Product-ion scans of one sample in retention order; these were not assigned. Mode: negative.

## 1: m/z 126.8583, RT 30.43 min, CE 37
[126.9052,1.000]

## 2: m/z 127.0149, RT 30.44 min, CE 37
[126.9052,1.000]

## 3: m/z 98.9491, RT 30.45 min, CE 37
[82.9544,0.043], [98.9492,1.000]

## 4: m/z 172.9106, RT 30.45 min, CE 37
[75.0088,1.000], [154.9474,0.392]

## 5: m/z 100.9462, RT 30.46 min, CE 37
[71.0666,0.027], [84.9511,0.041], [100.9461,1.000]

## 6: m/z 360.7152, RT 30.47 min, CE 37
[126.9050,0.606], [195.2228,0.059], [303.1450,0.058], [360.7147,1.000]

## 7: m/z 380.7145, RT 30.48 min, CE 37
[126.9052,1.000], [380.7160,0.108]

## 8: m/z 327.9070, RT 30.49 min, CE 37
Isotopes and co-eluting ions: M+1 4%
[126.9052,1.000]

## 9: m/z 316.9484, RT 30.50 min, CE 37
[112.9859,0.118], [126.9052,1.000]

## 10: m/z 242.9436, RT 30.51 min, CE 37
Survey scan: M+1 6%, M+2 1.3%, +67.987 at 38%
[118.9665,0.181], [146.9613,0.603], [174.9563,1.000]

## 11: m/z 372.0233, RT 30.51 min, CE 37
[126.9051,1.000]

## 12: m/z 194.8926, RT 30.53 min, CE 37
[126.9052,1.000]

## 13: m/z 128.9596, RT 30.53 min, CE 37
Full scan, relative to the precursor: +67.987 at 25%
[50.5498,0.950], [51.6711,1.000], [57.6126,0.882], [75.0197,0.952], [95.0374,0.984], [104.1417,0.986]

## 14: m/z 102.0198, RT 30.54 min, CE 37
[76.9476,1.000], [77.9135,0.896], [102.0204,0.820]

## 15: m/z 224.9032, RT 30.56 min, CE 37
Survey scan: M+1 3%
[126.9052,1.000]

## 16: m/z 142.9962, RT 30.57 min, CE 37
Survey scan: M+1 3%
[56.3643,0.048], [63.8597,0.047], [75.0088,1.000], [88.3444,0.053]

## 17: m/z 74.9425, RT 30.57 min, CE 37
[72.9931,1.000], [74.9418,0.071]

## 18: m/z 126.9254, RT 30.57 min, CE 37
[126.9051,1.000], [127.0490,0.009]

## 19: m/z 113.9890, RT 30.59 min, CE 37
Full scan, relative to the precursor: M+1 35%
[63.9130,0.923], [68.0109,0.833], [69.9553,0.989], [70.9367,0.955], [73.0289,1.000], [78.9652,0.820], [79.8695,0.883], [84.0804,0.926], [95.0744,0.978], [104.9585,0.856]

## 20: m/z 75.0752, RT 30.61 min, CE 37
[72.9932,1.000]

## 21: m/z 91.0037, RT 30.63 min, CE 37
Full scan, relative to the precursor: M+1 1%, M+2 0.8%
[50.4324,0.224], [71.6917,1.000]

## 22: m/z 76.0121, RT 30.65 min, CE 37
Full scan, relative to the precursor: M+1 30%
[50.5147,0.084], [56.8064,0.093], [58.6507,0.090], [59.8128,0.106], [64.8600,0.074], [72.0350,0.405], [76.0121,1.000]

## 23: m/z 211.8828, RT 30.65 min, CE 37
[71.3899,0.147], [71.3934,0.040], [126.9052,1.000], [211.8834,0.044]

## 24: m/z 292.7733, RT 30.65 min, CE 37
[71.3267,0.044], [79.8514,0.045], [81.0181,0.040], [88.2522,0.041], [114.6519,0.045], [114.7570,0.048], [126.9053,1.000], [135.2258,0.051], [292.7736,0.267]

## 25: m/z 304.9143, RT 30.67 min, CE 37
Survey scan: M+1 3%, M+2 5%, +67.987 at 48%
[118.9666,0.065], [146.9613,0.577], [174.9565,1.000], [206.0476,0.073]

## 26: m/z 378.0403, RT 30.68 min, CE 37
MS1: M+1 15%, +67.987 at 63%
[101.5366,0.518], [112.9860,1.000], [116.3038,0.553], [153.6851,0.492], [170.0436,0.941], [216.5263,0.488], [265.0547,0.551]

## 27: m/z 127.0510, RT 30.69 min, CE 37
[126.9052,1.000]

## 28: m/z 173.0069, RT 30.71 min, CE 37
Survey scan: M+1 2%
[75.0088,1.000], [154.9473,0.278]

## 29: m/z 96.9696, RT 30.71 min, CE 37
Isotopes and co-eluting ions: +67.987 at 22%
[78.9591,1.000], [96.9695,0.113]

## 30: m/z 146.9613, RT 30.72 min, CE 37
[51.4491,0.153], [71.2909,1.000], [74.4053,0.139], [82.1173,0.143], [91.9978,0.146], [124.2608,0.179], [125.0380,0.142]

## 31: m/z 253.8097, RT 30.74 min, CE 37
[69.3534,0.070], [86.6046,0.058], [126.9052,1.000], [220.9791,0.075], [253.8093,0.619]

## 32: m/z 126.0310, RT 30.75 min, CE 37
[72.5117,0.601], [99.0092,0.459], [121.4022,0.536], [126.0308,1.000]

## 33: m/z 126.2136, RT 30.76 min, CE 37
[55.3400,0.896], [69.6233,0.938], [90.0234,1.000]

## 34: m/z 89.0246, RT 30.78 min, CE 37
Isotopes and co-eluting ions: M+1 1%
[72.1270,0.218], [72.1305,0.202], [74.8424,0.151], [89.0246,1.000]

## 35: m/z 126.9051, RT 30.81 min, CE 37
[126.9052,1.000]

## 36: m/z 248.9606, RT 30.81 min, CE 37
[98.9491,1.000], [112.9857,0.284], [126.9055,0.205]

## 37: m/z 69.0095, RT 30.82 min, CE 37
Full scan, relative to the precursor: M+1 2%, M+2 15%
[57.4383,0.213], [61.9661,0.233], [62.0394,0.212], [69.0094,1.000]

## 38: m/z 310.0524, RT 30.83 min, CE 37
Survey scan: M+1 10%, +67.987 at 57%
[102.0563,1.000], [104.0281,0.191], [112.9855,0.231], [126.9056,0.368], [153.0137,0.156], [170.0437,0.400], [174.0770,0.691], [242.0655,0.233], [306.9024,0.184]

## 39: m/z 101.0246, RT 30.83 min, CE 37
[84.9514,1.000]

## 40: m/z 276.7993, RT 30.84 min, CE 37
[126.9051,1.000], [276.7996,0.919]

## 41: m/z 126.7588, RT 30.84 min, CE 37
[126.9051,1.000], [127.0490,0.007]

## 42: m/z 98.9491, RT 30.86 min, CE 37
[82.9542,0.046], [98.9491,1.000]

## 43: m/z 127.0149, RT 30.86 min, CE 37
[126.9052,1.000]

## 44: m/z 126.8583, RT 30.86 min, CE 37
[126.9052,1.000]

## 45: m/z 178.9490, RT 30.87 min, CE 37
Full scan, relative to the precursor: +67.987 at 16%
[52.0090,0.153], [54.7672,0.167], [55.2968,0.163], [59.5086,0.156], [69.3508,0.148], [74.4241,0.146], [106.4745,0.142], [122.9599,0.224], [150.9543,1.000]

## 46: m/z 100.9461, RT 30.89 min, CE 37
[70.9874,0.012], [70.9916,0.027], [84.9512,0.051], [100.9462,1.000]

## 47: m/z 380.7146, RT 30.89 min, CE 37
[126.9052,1.000], [380.7150,0.118]

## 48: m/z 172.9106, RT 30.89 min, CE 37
[75.0088,1.000], [154.9478,0.273]

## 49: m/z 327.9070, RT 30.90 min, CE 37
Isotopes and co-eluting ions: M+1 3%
[126.9052,1.000]

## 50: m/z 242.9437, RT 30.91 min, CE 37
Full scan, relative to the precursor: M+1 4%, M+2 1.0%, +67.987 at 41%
[118.9664,0.225], [146.9613,0.589], [174.9563,1.000]

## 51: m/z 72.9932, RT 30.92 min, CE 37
[52.2948,0.403], [72.9930,1.000]

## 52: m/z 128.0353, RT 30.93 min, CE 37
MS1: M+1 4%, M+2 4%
[55.8574,0.158], [61.6260,0.172], [62.8254,0.139], [64.4232,0.163], [74.4407,0.158], [81.2682,0.170], [128.0355,1.000]

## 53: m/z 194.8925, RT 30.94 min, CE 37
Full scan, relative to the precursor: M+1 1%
[126.9052,1.000]

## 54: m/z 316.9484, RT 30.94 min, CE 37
[112.9857,0.186], [126.9051,1.000]

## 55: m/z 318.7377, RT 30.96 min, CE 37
[126.9052,0.206], [318.7380,1.000]

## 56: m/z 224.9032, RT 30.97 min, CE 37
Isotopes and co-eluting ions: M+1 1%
[126.9052,1.000]

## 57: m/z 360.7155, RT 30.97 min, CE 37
[68.0396,0.146], [126.9053,0.733], [202.2370,0.150], [360.7155,1.000]

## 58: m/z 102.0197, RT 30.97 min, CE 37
[51.6878,0.825], [56.2659,0.861], [73.9395,0.969], [74.7160,0.979], [75.7841,1.000], [77.3154,0.897]

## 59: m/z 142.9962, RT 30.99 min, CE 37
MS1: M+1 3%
[54.3195,0.048], [56.4539,0.061], [72.3752,0.056], [75.0088,1.000], [114.2869,0.056], [117.2874,0.043], [137.1052,0.047]

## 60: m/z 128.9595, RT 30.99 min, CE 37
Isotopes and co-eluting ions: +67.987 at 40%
[98.9965,1.000], [104.0286,0.853], [107.0719,0.924], [116.8933,0.891]

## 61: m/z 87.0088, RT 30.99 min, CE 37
[87.4422,1.000]

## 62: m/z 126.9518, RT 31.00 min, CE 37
[126.9049,1.000]

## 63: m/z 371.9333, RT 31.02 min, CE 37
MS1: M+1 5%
[126.9053,1.000]

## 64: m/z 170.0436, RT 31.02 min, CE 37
[102.0561,1.000]

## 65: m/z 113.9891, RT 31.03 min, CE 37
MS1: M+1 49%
[90.6242,0.942], [102.4244,1.000]

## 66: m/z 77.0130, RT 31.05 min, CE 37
[63.3638,0.566], [68.5546,0.550], [77.0130,1.000]

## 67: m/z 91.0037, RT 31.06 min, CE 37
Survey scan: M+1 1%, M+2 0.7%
[78.9245,1.000], [80.9449,0.842], [87.0187,0.862]

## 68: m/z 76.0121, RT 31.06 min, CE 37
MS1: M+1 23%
[51.4083,0.103], [55.1399,0.106], [71.6887,0.376], [76.0120,1.000]

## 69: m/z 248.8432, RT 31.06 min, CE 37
[98.9490,1.000], [112.9855,0.459], [126.9053,0.133], [248.8435,0.135]

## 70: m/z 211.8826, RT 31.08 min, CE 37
[126.9051,1.000], [211.8803,0.078]

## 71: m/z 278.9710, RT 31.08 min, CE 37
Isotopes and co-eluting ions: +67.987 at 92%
[61.1499,0.146], [75.0089,1.000], [77.8119,0.157], [78.6460,0.150], [97.6819,0.159], [125.5126,0.179], [142.9961,0.378], [171.5071,0.184], [181.7211,0.169], [215.3862,0.196]

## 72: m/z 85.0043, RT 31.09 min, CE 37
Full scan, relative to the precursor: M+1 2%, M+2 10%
[55.2404,0.060], [57.9933,0.075], [66.1866,0.068], [70.6944,0.054], [70.9970,0.388], [81.7331,0.045], [85.0044,1.000]

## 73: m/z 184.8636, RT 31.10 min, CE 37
[126.9051,1.000], [152.0073,0.093], [174.9168,0.102], [184.8638,0.469]

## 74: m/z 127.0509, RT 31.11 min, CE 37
[126.9051,1.000]

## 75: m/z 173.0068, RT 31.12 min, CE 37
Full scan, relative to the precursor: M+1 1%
[75.0089,1.000], [154.9476,0.343]

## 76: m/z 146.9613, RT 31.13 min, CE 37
[63.9522,0.615], [65.7763,0.656], [72.4135,1.000], [97.8766,0.795], [120.5143,0.763]

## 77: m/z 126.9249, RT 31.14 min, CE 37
[126.9051,1.000]

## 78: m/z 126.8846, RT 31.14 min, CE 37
[126.9051,1.000], [127.0487,0.007]

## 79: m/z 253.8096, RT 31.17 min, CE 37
[67.0300,0.059], [126.9052,1.000], [237.0337,0.058], [253.8103,0.588]

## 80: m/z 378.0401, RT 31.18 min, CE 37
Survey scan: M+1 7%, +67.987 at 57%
[102.0561,1.000], [112.9856,0.789], [170.0442,0.701], [263.2759,0.584]

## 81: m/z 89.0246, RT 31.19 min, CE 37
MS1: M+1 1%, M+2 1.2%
[51.2729,0.158], [61.4439,0.161], [70.0023,0.175], [72.7978,0.220], [74.8603,0.164], [82.7533,0.194], [89.0246,1.000]

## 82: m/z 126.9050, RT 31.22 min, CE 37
[126.9052,1.000]

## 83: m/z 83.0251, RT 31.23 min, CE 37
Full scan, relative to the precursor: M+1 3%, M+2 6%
[61.3156,0.074], [62.9083,0.071], [72.5220,0.103], [72.5254,0.079], [83.0253,1.000]

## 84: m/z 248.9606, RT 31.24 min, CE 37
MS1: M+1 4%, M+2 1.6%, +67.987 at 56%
[98.9490,1.000], [112.9857,0.630], [126.9052,0.120]

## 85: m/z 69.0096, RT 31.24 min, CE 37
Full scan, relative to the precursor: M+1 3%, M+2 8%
[56.8560,0.166], [69.0094,1.000]

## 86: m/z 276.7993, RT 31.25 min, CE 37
[126.9052,1.000], [276.7996,0.825]

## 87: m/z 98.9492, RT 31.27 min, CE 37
[82.9542,0.052], [98.9491,1.000]

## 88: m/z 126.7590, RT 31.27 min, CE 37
[126.9051,1.000]

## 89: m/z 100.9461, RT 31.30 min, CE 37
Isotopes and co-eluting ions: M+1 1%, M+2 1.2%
[72.4122,0.014], [84.1173,0.007], [84.9513,0.047], [100.9462,1.000]

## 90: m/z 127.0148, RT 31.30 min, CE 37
[126.9051,1.000]

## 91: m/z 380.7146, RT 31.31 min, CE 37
[126.9051,1.000], [380.7156,0.123]

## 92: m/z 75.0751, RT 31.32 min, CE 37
[72.9931,1.000]

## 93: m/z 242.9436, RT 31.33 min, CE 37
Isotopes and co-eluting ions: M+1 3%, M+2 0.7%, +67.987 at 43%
[118.9666,0.291], [146.9613,0.683], [174.9564,1.000], [175.0795,0.042]

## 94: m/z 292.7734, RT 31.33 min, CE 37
[78.9753,0.053], [126.9049,1.000], [268.1171,0.052], [292.7735,0.307]

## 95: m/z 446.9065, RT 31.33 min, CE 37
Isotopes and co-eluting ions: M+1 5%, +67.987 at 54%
[50.0458,0.120], [82.8731,0.119], [94.9274,0.107], [121.0935,0.118], [146.9614,0.252], [174.9565,1.000], [217.8704,0.103], [242.9436,0.239]

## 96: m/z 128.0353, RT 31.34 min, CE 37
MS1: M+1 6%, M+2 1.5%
[53.5751,0.121], [65.3871,0.140], [72.5724,0.254], [78.4861,0.134], [82.0494,0.120], [85.0972,0.133], [89.3668,0.129], [110.5232,0.144], [128.0357,1.000]

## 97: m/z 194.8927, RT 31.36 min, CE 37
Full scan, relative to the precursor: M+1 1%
[126.9052,1.000], [194.8927,0.044]

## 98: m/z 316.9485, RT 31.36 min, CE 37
[112.9858,0.273], [126.9051,1.000]

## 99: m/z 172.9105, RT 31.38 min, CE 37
[75.0088,1.000], [154.9476,0.403]

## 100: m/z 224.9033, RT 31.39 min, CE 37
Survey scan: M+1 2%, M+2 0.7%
[126.9052,1.000]

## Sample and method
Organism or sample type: Mus musculus
Acquired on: Thermo Q Exactive Plus Orbitrap
Material: primary hepatocytes
Treatment: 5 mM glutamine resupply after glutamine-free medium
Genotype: wild type
Time: 60 min after glutamine
Sample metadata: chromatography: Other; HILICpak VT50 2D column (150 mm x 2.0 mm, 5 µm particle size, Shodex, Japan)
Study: GLS2KO vs WT mouse hepatocytes
